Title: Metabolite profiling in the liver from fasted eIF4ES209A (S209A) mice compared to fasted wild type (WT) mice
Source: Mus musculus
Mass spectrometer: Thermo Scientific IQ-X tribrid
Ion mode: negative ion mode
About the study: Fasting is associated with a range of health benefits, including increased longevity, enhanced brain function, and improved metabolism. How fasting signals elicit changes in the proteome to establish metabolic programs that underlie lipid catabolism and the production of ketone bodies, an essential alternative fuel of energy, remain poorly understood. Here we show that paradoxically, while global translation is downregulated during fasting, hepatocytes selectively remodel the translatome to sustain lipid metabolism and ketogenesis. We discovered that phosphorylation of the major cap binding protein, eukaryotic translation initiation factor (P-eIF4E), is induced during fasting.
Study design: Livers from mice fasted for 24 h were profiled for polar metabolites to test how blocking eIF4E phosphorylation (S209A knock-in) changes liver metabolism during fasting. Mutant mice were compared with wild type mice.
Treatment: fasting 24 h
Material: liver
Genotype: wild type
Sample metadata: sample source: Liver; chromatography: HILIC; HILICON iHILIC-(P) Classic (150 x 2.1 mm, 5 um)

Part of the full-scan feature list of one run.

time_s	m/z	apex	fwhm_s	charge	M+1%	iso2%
786	125.036	2.6e4	282	-	-	-
786	122.025	2.5e4	275	-	-	-
786	74.994	2.2e4	203	-	-	-
787	87.009	4.8e4	29	-	-	-
787	157.123	1.9e4	273	-	-	-
789	94.030	2.0e4	281	-	-	-
789	101.061	1.5e4	279	-	-	-
791	99.009	1.5e4	29	-	-	-
792	93.001	1.9e5	10	-	-	-
792	94.993	5.1e4	41	-	-	-
792	91.030	3.5e4	24	-	-	-
794	163.061	2.1e4	275	-	-	-
795	98.025	1.0e5	51	-	-	-
795	95.025	2.2e4	220	-	-	-
795	76.970	2.0e4	228	-	-	-
795	115.004	1.5e4	9	-	-	-
797	235.170	1.9e4	267	-	-	-
798	308.187	1.6e4	46	1	20	-
800	89.043	2.4e4	205	-	-	-
802	92.022	2.7e4	217	-	-	-
803	93.019	1.6e4	11	-	-	-
805	91.040	4.2e4	275	-	-	-
805	228.932	3.6e4	11	-	-	-
805	146.966	2.9e4	21	-	-	-
805	310.877	1.9e4	14	-	-	-
805	124.007	1.6e4	46	-	-	-
805	334.896	1.4e4	8	-	-	-
806	105.936	3.9e4	197	-	-	-
806	195.051	3.8e4	48	-	-	-
806	256.236	2.4e4	272	-	-	-
806	350.870	1.6e4	11	-	-	-
806	115.004	1.4e4	10	-	-	-
806	250.861	1.3e4	6	-	-	-
806	416.842	1.3e4	10	-	-	-
808	94.981	1.6e5	219	-	-	-
808	162.908	1.2e5	10	-	-	-
808	206.897	5.7e4	10	-	-	-
808	164.905	4.9e4	10	-	-	-
808	208.895	2.2e4	10	-	-	-
808	280.377	1.7e4	10	-	-	-
808	228.879	1.5e4	8	-	-	-
810	118.918	1.4e4	13	-	-	-
813	130.975	6.1e4	27	-	-	-
813	74.968	5.3e4	27	-	-	-
813	117.963	4.4e4	27	-	-	-
813	86.985	2.2e4	27	-	-	-
814	118.964	3.3e4	16	-	-	-
816	374.773	2.3e5	11	1	3	36
816	430.740	8.4e4	9	-	-	-
816	512.685	6.2e4	9	-	-	-
816	436.774	4.2e4	11	-	-	-
816	432.738	3.8e4	11	-	-	-
816	514.684	3.1e4	11	-	-	-
816	474.730	2.7e4	11	-	-	-
816	598.666	2.4e4	11	-	-	-
816	236.872	1.8e4	14	-	-	-
816	438.772	1.7e4	11	-	-	-
816	612.642	1.7e4	12	-	-	-
816	296.824	1.6e4	12	-	-	-
816	476.728	1.5e4	9	-	-	-
818	336.818	2.2e5	12	1	4	32
818	496.712	1.6e5	12	-	-	-
818	196.926	8.7e4	17	-	-	-
818	498.710	7.9e4	12	-	-	-
818	634.624	5.0e4	11	-	-	-
818	552.678	4.4e4	12	-	-	-
818	596.668	4.3e4	11	-	-	-
818	458.756	3.8e4	14	-	-	-
818	317.823	3.8e4	11	-	-	-
818	334.838	3.0e4	12	-	-	-
818	636.622	3.0e4	11	-	-	-
818	240.857	2.8e4	16	-	-	-
818	554.676	2.6e4	12	-	-	-
818	718.606	2.2e4	12	-	-	-
818	756.562	2.1e4	11	-	-	-
818	373.789	2.0e4	11	-	-	-
818	320.862	1.9e4	12	-	-	-
818	216.916	1.9e4	12	-	-	-
818	154.919	1.9e4	9	-	-	-
818	720.605	1.7e4	11	-	-	-
818	460.754	1.6e4	12	-	-	-
818	758.561	1.6e4	9	-	-	-
818	495.728	1.5e4	14	-	-	-
818	500.709	1.4e4	12	-	-	-
818	418.763	1.4e4	14	-	-	-
818	734.580	1.4e4	9	-	-	-
818	878.501	1.3e4	12	-	-	-
818	198.910	1.3e4	9	-	-	-
818	359.814	1.3e4	12	-	-	-
819	301.849	1.2e5	12	-	-	-
819	536.704	1.0e5	12	-	-	-
819	618.650	8.8e4	11	-	-	-
819	260.906	6.5e4	17	-	-	-
819	423.787	5.4e4	12	-	-	-
819	580.694	5.4e4	12	-	-	-
819	357.815	5.2e4	11	-	-	-
819	620.648	5.1e4	11	-	-	-
819	285.854	4.4e4	14	-	-	-
819	538.702	4.1e4	12	-	-	-
819	179.911	3.9e4	16	-	-	-
819	439.761	3.8e4	12	-	-	-
819	740.588	3.5e4	12	1	27	66
819	374.831	3.5e4	14	-	-	-
819	420.800	3.1e4	14	-	-	-
819	139.976	2.9e4	22	-	-	-
819	172.926	2.6e4	11	-	-	-
819	303.847	2.4e4	14	-	-	-
819	298.862	2.3e4	12	-	-	-
819	582.693	2.2e4	14	-	-	-
819	252.893	2.2e4	14	-	-	-
819	702.632	2.1e4	12	-	-	-
819	282.888	2.0e4	14	-	-	-
819	561.699	2.0e4	11	-	-	-
819	220.875	1.9e4	17	-	-	-
819	301.828	1.9e4	11	-	-	-
819	341.821	1.9e4	11	-	-	-
819	674.617	1.8e4	9	-	-	-
819	97.984	1.8e4	27	-	-	-
819	235.877	1.7e4	12	-	-	-
819	824.570	1.5e4	11	-	-	-
819	484.735	1.5e4	12	-	-	-
819	407.793	1.5e4	14	-	-	-
819	402.789	1.4e4	14	-	-	-
821	95.986	2.2e5	27	-	-	-
821	320.844	2.1e5	16	1	4	21
821	520.730	1.3e5	12	-	-	-
821	602.676	1.2e5	12	1	7	42
821	285.875	1.1e5	12	-	-	-
821	318.864	8.0e4	12	-	-	-
821	114.980	7.9e4	25	-	-	-
821	236.918	7.9e4	14	-	-	-
821	194.908	7.6e4	16	-	-	-
821	302.890	7.5e4	14	-	-	-
821	163.937	6.9e4	16	-	-	-
821	341.841	6.6e4	14	-	-	-
821	200.942	6.2e4	14	-	-	-
821	158.970	5.4e4	16	-	-	-
821	219.903	5.3e4	14	-	-	-
821	522.729	4.9e4	12	-	-	-
821	724.614	4.7e4	12	1	25	49
821	358.857	4.7e4	14	-	-	-
821	325.868	4.5e4	12	-	-	-
821	564.720	4.4e4	12	-	-	-
821	97.965	4.1e4	24	-	-	-
821	141.955	4.1e4	16	-	-	-
821	456.777	4.0e4	12	1	28	28
821	407.813	3.8e4	12	-	-	-
821	658.642	3.5e4	12	-	-	-
821	463.780	3.0e4	11	-	-	-
821	442.782	3.0e4	12	-	-	-
821	269.880	3.0e4	12	-	-	-
821	479.754	2.7e4	12	-	-	-
821	472.751	2.5e4	12	1	41	27
821	325.847	2.3e4	14	-	-	-
821	862.526	2.2e4	12	-	-	-
821	545.726	2.2e4	11	-	-	-
821	496.769	2.1e4	12	-	-	-
821	362.796	2.1e4	14	-	-	-
821	660.641	1.9e4	11	-	-	-
821	72.971	1.8e4	14	-	-	-
821	686.658	1.8e4	12	-	-	-
821	138.945	1.7e4	9	-	-	-
821	848.551	1.7e4	11	-	-	-
821	566.719	1.7e4	12	-	-	-
821	287.873	1.7e4	12	-	-	-
821	562.741	1.7e4	12	-	-	-
821	280.850	1.6e4	16	-	-	-
821	391.819	1.5e4	12	-	-	-
821	864.525	1.5e4	12	-	-	-
821	529.752	1.5e4	12	-	-	-
821	100.965	1.5e4	25	-	-	-
821	343.840	1.4e4	11	-	-	-
821	198.963	1.4e4	14	-	-	-
821	72.972	1.4e4	16	-	-	-
821	578.715	1.3e4	14	-	-	-
821	425.786	1.3e4	14	-	-	-
822	144.975	2.4e5	22	-	-	-
822	448.790	1.7e5	11	1	6	20
822	180.952	1.2e5	17	-	-	-
822	504.756	1.2e5	11	1	6	29
822	586.702	1.1e5	12	-	-	-
822	156.952	8.9e4	14	-	-	-
822	220.944	7.9e4	14	-	-	-
822	116.963	7.2e4	14	-	-	-
822	570.728	6.4e4	11	-	-	-
822	203.929	5.7e4	14	-	-	-
822	140.978	4.6e4	12	-	-	-
822	642.669	4.4e4	12	-	-	-
822	220.892	4.3e4	9	-	-	-
822	184.968	4.2e4	12	-	-	-
822	588.701	4.1e4	12	-	-	-
822	708.640	4.1e4	11	1	26	44
822	626.695	4.0e4	11	-	-	-
822	269.901	4.0e4	14	-	-	-
822	440.803	3.8e4	12	-	-	-
822	286.916	3.5e4	12	-	-	-
822	99.006	3.3e4	19	-	-	-
822	846.553	3.3e4	11	-	-	-
822	342.883	3.3e4	14	-	-	-
822	220.897	2.9e4	12	1	26	110
